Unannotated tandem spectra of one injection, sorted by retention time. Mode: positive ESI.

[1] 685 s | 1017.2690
M/Z	INTENSITY
1017.2675	1.00
226.9522	0.32
356.0806	0.13
404.9103	0.13
270.9832	0.13
237.0833	0.12
357.0747	0.10
336.9320	0.09
430.9202	0.08
474.9081	0.07
294.9368	0.07
299.0569	0.06
357.0405	0.05
498.8957	0.05

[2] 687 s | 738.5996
M/Z	INTENSITY
670.6127	1.00
226.9528	0.44
671.6191	0.43
158.9641	0.27
674.5995	0.27
670.5273	0.26
200.9561	0.10
294.9369	0.09
672.6100	0.08
675.5848	0.07
329.2364	0.07
135.0037	0.06
175.0186	0.06
174.9525	0.06

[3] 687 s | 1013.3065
M/Z	INTENSITY
226.9497	1.00
158.9680	0.27
355.0711	0.24
359.0229	0.13
299.0667	0.12
429.0800	0.09
356.0700	0.09
362.9207	0.09
237.0762	0.09
371.0936	0.09
336.9337	0.07
167.0575	0.07
374.0791	0.07
445.1119	0.06

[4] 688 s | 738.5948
M/Z	INTENSITY
670.6072	1.00
671.6184	0.51
226.9532	0.35
672.6146	0.10
674.5961	0.09
158.9659	0.08
673.5966	0.06
228.9548	0.05
184.0776	0.04
362.9247	0.04
184.0564	0.04
674.5267	0.03
670.4282	0.03
430.8882	0.03

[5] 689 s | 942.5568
M/Z	INTENSITY
226.9506	1.00
158.9643	0.38
670.6100	0.15
362.9279	0.10
294.9378	0.07
227.9672	0.05
671.5637	0.05
158.9046	0.04
226.8985	0.04
268.9566	0.04
228.9282	0.04
336.9319	0.04
674.6171	0.04
671.6201	0.03

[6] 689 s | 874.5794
M/Z	INTENSITY
226.9512	1.00
158.9640	0.73
670.5997	0.16
430.9071	0.10
671.6216	0.07
846.6700	0.05
362.9128	0.05
311.9208	0.04
808.5765	0.04
146.9775	0.04
226.8721	0.04
725.5486	0.04
270.9906	0.03
260.9520	0.03

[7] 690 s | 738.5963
M/Z	INTENSITY
670.6068	1.00
671.6131	0.51
226.9505	0.13
671.5197	0.12
674.6041	0.12
672.6091	0.11
158.9656	0.08
671.4643	0.06
362.9219	0.04
673.6097	0.04
270.9777	0.03
672.5474	0.03
735.5923	0.03
396.2273	0.02

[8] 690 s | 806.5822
M/Z	INTENSITY
670.6055	1.00
671.6072	0.38
226.9481	0.14
674.5970	0.09
670.5143	0.09
672.6060	0.09
146.9833	0.06
184.0723	0.03
243.9463	0.03
625.4913	0.03
311.2922	0.03
671.4402	0.03
312.0305	0.03
163.0059	0.03

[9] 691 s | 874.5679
M/Z	INTENSITY
226.9523	1.00
158.9638	0.61
670.5993	0.11
362.9148	0.09
671.5927	0.09
672.6063	0.08
670.5603	0.05
227.9331	0.05
294.9417	0.05
808.5737	0.05
146.9794	0.04
176.0728	0.04
430.9151	0.04
295.9447	0.03

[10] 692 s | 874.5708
M/Z	INTENSITY
226.9512	1.00
158.9643	0.77
670.6057	0.21
228.9571	0.10
227.9558	0.07
406.9538	0.07
146.9847	0.06
336.9219	0.06
270.9785	0.06
671.5503	0.05
270.9622	0.05
226.8979	0.05
430.8825	0.05
670.5452	0.05

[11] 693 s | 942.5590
M/Z	INTENSITY
226.9522	1.00
158.9661	0.28
670.6079	0.12
294.9333	0.09
227.9586	0.07
430.9058	0.05
362.9347	0.04
671.6207	0.04
270.9756	0.04
474.9413	0.03
939.6480	0.03
939.5978	0.03
362.9095	0.03
940.6425	0.03

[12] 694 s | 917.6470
M/Z	INTENSITY
226.9543	1.00
158.9631	0.19
146.9834	0.15
294.9273	0.13
915.6482	0.13
848.6986	0.12
226.9151	0.12
782.5803	0.11
850.6812	0.10
644.5671	0.10
135.0092	0.07
200.9494	0.07
644.6076	0.07
270.9776	0.07

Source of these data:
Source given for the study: animalia
Instrument: maXis
Preparation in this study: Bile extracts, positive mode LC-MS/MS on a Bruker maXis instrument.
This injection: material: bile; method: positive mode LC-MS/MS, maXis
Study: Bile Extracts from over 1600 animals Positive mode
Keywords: Bile Acids, Animals, Bile Salts
